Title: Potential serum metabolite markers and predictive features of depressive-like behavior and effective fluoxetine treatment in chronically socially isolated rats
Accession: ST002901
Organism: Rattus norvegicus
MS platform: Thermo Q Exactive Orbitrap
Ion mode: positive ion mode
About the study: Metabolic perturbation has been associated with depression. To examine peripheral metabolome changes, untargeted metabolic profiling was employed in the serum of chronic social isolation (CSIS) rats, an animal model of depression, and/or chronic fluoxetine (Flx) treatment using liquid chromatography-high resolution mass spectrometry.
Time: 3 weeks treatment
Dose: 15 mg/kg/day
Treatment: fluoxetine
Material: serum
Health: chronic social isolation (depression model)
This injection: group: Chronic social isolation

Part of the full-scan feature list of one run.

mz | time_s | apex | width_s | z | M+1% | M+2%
83.0807 | 460 | 1.3e5 | 33 | - | - | -
417.2389 | 460 | 1.2e5 | 20 | - | - | -
240.1054 | 460 | 1.1e5 | 53 | - | - | -
127.0863 | 460 | 7.5e4 | 26 | - | - | -
112.0754 | 460 | 6.0e4 | 63 | - | - | -
260.1121 | 460 | 5.1e4 | 13 | - | - | -
115.0751 | 460 | 4.9e4 | 36 | - | - | -
222.0852 | 460 | 4.4e4 | 33 | - | - | -
199.1801 | 460 | 4.1e4 | 53 | - | - | -
85.0395 | 460 | 3.5e4 | 26 | - | - | -
128.0703 | 463 | 6.0e5 | 20 | - | - | -
356.1330 | 463 | 4.6e5 | 13 | - | - | -
138.0547 | 463 | 4.5e5 | 10 | - | - | -
156.1016 | 463 | 4.0e5 | 13 | - | - | -
353.1907 | 463 | 1.6e5 | 13 | - | - | -
264.1258 | 463 | 1.2e5 | 13 | - | - | -
180.0652 | 463 | 8.7e4 | 13 | - | - | -
184.0966 | 463 | 6.6e4 | 13 | - | - | -
94.0651 | 463 | 5.9e4 | 29 | - | - | -
110.0198 | 467 | 1.4e6 | 63 | - | - | -
222.0967 | 467 | 1.2e6 | 23 | - | - | -
186.0757 | 467 | 1.1e6 | 10 | - | - | -
130.1224 | 467 | 9.8e5 | 10 | - | - | -
123.0550 | 467 | 9.8e5 | 59 | - | - | -
144.0652 | 467 | 7.9e5 | 16 | - | - | -
73.0759 | 467 | 6.4e5 | 13 | - | - | -
158.1172 | 467 | 4.5e5 | 16 | - | - | -
84.0441 | 467 | 3.7e5 | 116 | - | - | -
366.3355 | 467 | 3.6e5 | 30 | 1 | 29 | -
257.9316 | 467 | 3.3e5 | 16 | - | - | -
311.1593 | 467 | 3.3e5 | 16 | - | - | -
259.9296 | 467 | 3.1e5 | 16 | - | - | -
204.0684 | 467 | 2.9e5 | 13 | - | - | -
168.0652 | 467 | 2.5e5 | 26 | - | - | -
83.0692 | 467 | 2.3e5 | 23 | - | - | -
69.0447 | 467 | 2.1e5 | 43 | - | - | -
180.1016 | 467 | 1.7e5 | 19 | - | - | -
343.3391 | 467 | 1.5e5 | 26 | - | - | -
218.9031 | 467 | 1.4e5 | 13 | - | - | -
216.9051 | 467 | 1.4e5 | 16 | - | - | -
210.1120 | 467 | 1.2e5 | 26 | - | - | -
60.0558 | 467 | 1.1e5 | 49 | - | - | -
170.1172 | 467 | 8.6e4 | 53 | - | - | -
100.0720 | 467 | 6.5e4 | 23 | - | - | -
96.0441 | 467 | 4.7e4 | 23 | - | - | -
169.0968 | 467 | 4.2e4 | 23 | - | - | -
98.9840 | 467 | 4.0e4 | 39 | - | - | -
111.0915 | 467 | 4.0e4 | 33 | - | - | -
152.1069 | 467 | 3.5e4 | 16 | - | - | -
83.0577 | 470 | 1.2e6 | 56 | 1 | 5 | 15
181.1079 | 470 | 1.2e6 | 13 | - | - | -
74.0963 | 470 | 1.1e6 | 53 | 1 | 6 | -
130.0860 | 470 | 5.8e5 | 53 | - | - | -
102.1275 | 470 | 4.3e5 | 59 | - | - | -
188.1276 | 470 | 4.1e5 | 16 | - | - | -
123.0852 | 470 | 3.7e5 | 63 | - | - | -
72.0807 | 470 | 3.3e5 | 53 | - | - | -
114.0659 | 470 | 3.3e5 | 39 | - | - | -
492.3436 | 470 | 2.9e5 | 17 | - | - | -
176.0736 | 470 | 2.3e5 | 10 | - | - | -
195.1224 | 470 | 2.0e5 | 66 | - | - | -
171.1488 | 470 | 1.9e5 | 66 | - | - | -
390.3354 | 470 | 1.9e5 | 106 | - | - | -
131.5333 | 470 | 1.5e5 | 46 | - | - | -
141.1019 | 470 | 1.5e5 | 40 | - | - | -
142.0859 | 470 | 1.3e5 | 23 | - | - | -
109.5213 | 470 | 1.2e5 | 63 | - | - | -
133.0315 | 470 | 1.1e5 | 50 | - | - | -
368.3513 | 470 | 1.1e5 | 33 | - | - | -
119.0894 | 470 | 1.0e5 | 70 | - | - | -
151.0962 | 470 | 9.4e4 | 10 | - | - | -
89.5064 | 470 | 9.3e4 | 56 | - | - | -
141.9830 | 470 | 7.9e4 | 30 | - | - | -
168.1227 | 470 | 7.0e4 | 23 | - | - | -
183.0096 | 470 | 6.3e4 | 36 | - | - | -
97.0758 | 470 | 5.7e4 | 46 | - | - | -
186.9806 | 470 | 5.2e4 | 29 | - | - | -
182.9847 | 473 | 1.6e6 | 40 | 1 | 8 | 9
84.0572 | 473 | 1.5e6 | 89 | - | - | -
371.3255 | 473 | 1.4e6 | 13 | - | - | -
231.1697 | 473 | 8.6e5 | 13 | - | - | -
304.2108 | 473 | 8.0e5 | 13 | - | - | -
263.0950 | 473 | 7.3e5 | 10 | - | - | -
146.9800 | 473 | 5.9e5 | 27 | - | - | -
361.2725 | 473 | 5.2e5 | 20 | - | - | -
138.9950 | 473 | 4.3e5 | 63 | - | - | -
100.1109 | 473 | 1.9e5 | 10 | - | - | -
181.9878 | 473 | 1.7e5 | 56 | - | - | -
88.1118 | 473 | 1.2e5 | 26 | - | - | -
162.0757 | 473 | 9.7e4 | 46 | - | - | -
85.0840 | 473 | 9.3e4 | 89 | - | - | -
226.0111 | 473 | 8.2e4 | 26 | - | - | -
137.9871 | 473 | 6.9e4 | 23 | - | - | -
82.0525 | 473 | 6.2e4 | 39 | - | - | -
144.1016 | 477 | 1.7e6 | 13 | - | - | -
526.2915 | 477 | 1.6e6 | 13 | 1 | 26 | -
219.1358 | 477 | 1.5e6 | 13 | - | - | -
186.0580 | 477 | 1.2e6 | 20 | - | - | -
159.0648 | 477 | 9.0e5 | 13 | - | - | -
528.3078 | 477 | 6.7e5 | 13 | - | - | -
530.3232 | 477 | 5.1e5 | 13 | - | - | -
159.1125 | 477 | 4.2e5 | 10 | - | - | -
101.0707 | 477 | 3.8e5 | 113 | - | - | -
126.0547 | 477 | 3.3e5 | 26 | - | - | -
566.4352 | 477 | 2.0e5 | 13 | - | - | -
83.0803 | 477 | 1.5e5 | 26 | - | - | -
110.5215 | 477 | 1.3e5 | 53 | - | - | -
83.0394 | 477 | 1.2e5 | 43 | - | - | -
129.1383 | 477 | 1.1e5 | 26 | - | - | -
80.0495 | 477 | 8.6e4 | 122 | - | - | -
162.1120 | 477 | 7.7e4 | 23 | - | - | -
83.0457 | 477 | 7.5e4 | 39 | - | - | -
212.1487 | 477 | 7.0e4 | 16 | - | - | -
60.0806 | 477 | 5.9e4 | 29 | - | - | -
136.9998 | 477 | 4.4e4 | 17 | - | - | -
107.0602 | 477 | 3.6e4 | 33 | - | - | -
74.0963 | 480 | 8.7e5 | 17 | 1 | 8 | -
506.3230 | 480 | 5.9e5 | 13 | - | - | -
313.2727 | 480 | 5.7e5 | 23 | - | - | -
240.2313 | 480 | 5.3e5 | 17 | - | - | -
267.1696 | 480 | 4.9e5 | 13 | - | - | -
508.3387 | 480 | 4.0e5 | 13 | - | - | -
496.3385 | 480 | 3.9e5 | 13 | - | - | -
196.0966 | 480 | 3.2e5 | 17 | - | - | -
337.2728 | 480 | 2.8e5 | 17 | - | - | -
510.3547 | 480 | 2.0e5 | 13 | - | - | -
83.0707 | 480 | 1.0e5 | 40 | - | - | -
60.0808 | 480 | 7.0e4 | 13 | - | - | -
109.0758 | 480 | 6.8e4 | 13 | - | - | -
169.9768 | 480 | 5.0e4 | 63 | - | - | -
124.0868 | 480 | 4.9e4 | 56 | - | - | -
601.3334 | 483 | 1.4e6 | 10 | - | - | -
638.3284 | 483 | 8.9e5 | 10 | - | - | -
621.3021 | 483 | 7.7e5 | 13 | - | - | -
328.2110 | 483 | 5.8e5 | 10 | - | - | -
618.3592 | 483 | 3.8e5 | 17 | - | - | -
288.1797 | 483 | 1.5e5 | 23 | - | - | -
125.0707 | 483 | 1.2e5 | 56 | - | - | -
140.0104 | 483 | 6.9e4 | 39 | - | - | -
124.0584 | 483 | 6.5e4 | 49 | - | - | -
139.0864 | 483 | 6.1e4 | 26 | - | - | -
113.0707 | 483 | 5.0e4 | 33 | - | - | -
143.0812 | 483 | 4.0e4 | 26 | - | - | -
146.1172 | 486 | 1.4e6 | 13 | - | - | -
84.0806 | 486 | 1.2e6 | 134 | - | - | -
583.3228 | 486 | 9.9e5 | 10 | - | - | -
102.0912 | 486 | 9.7e5 | 17 | - | - | -
452.2760 | 486 | 6.8e5 | 10 | - | - | -
224.0112 | 486 | 3.5e5 | 56 | - | - | -
218.1016 | 486 | 3.3e5 | 20 | - | - | -
197.0005 | 486 | 3.1e5 | 33 | - | - | -
162.0546 | 486 | 2.7e5 | 10 | - | - | -
139.9876 | 486 | 2.1e5 | 122 | - | - | -
181.0140 | 486 | 1.7e5 | 37 | - | - | -
196.0163 | 486 | 1.4e5 | 46 | - | - | -
180.9893 | 486 | 1.1e5 | 46 | - | - | -
133.0617 | 486 | 5.7e4 | 76 | - | - | -
104.0704 | 490 | 3.1e5 | 63 | - | - | -
157.0056 | 490 | 7.0e4 | 30 | - | - | -
822.5965 | 493 | 1.5e6 | 10 | - | - | -
792.5873 | 493 | 1.0e6 | 17 | 1 | 52 | -
83.0744 | 493 | 8.8e4 | 50 | - | - | -
822.6337 | 497 | 5.3e5 | 20 | - | - | -
796.6180 | 500 | 1.7e6 | 13 | - | - | -
826.5917 | 500 | 8.2e5 | 20 | - | - | -
103.0540 | 500 | 1.6e5 | 30 | - | - | -
207.1123 | 503 | 9.2e5 | 13 | - | - | -
798.5617 | 503 | 8.6e5 | 16 | 1 | 53 | -
184.0723 | 503 | 3.8e5 | 17 | - | - | -
776.6116 | 503 | 3.1e5 | 19 | - | - | -
162.0578 | 503 | 2.3e5 | 20 | - | - | -
522.2813 | 507 | 1.5e6 | 13 | - | - | -
748.5812 | 507 | 9.3e5 | 13 | - | - | -
744.5873 | 507 | 8.0e5 | 13 | - | - | -
524.2976 | 507 | 5.7e5 | 13 | - | - | -
718.5720 | 507 | 5.2e5 | 16 | 1 | 28 | -
526.3127 | 507 | 2.8e5 | 16 | - | - | -
89.5061 | 507 | 1.1e5 | 33 | - | - | -
104.1124 | 510 | 1.3e6 | 13 | - | - | -
191.0844 | 510 | 1.3e6 | 10 | - | - | -
60.0445 | 510 | 1.2e6 | 39 | - | - | -
706.5363 | 510 | 1.2e6 | 10 | - | - | -
84.0658 | 510 | 1.5e5 | 16 | - | - | -
130.5330 | 510 | 1.4e5 | 76 | - | - | -
85.0282 | 513 | 1.7e6 | 10 | - | - | -
144.1017 | 513 | 1.5e6 | 19 | - | - | -
105.1038 | 513 | 1.4e6 | 13 | - | - | -
205.1204 | 513 | 1.1e6 | 10 | - | - | -
145.0490 | 513 | 4.0e5 | 13 | - | - | -
102.0911 | 513 | 3.8e5 | 39 | - | - | -
136.0752 | 516 | 1.4e6 | 10 | - | - | -
148.1328 | 516 | 8.9e5 | 16 | - | - | -
273.0523 | 516 | 3.8e5 | 20 | - | - | -
830.5512 | 516 | 3.6e5 | 13 | - | - | -
858.5813 | 516 | 2.2e5 | 16 | - | - | -
70.0651 | 520 | 3.6e5 | 16 | - | - | -
116.0703 | 523 | 1.7e6 | 16 | - | - | -
166.0413 | 523 | 5.1e5 | 39 | - | - | -
154.9898 | 523 | 4.5e5 | 46 | - | - | -
74.0963 | 523 | 4.3e5 | 39 | - | - | -
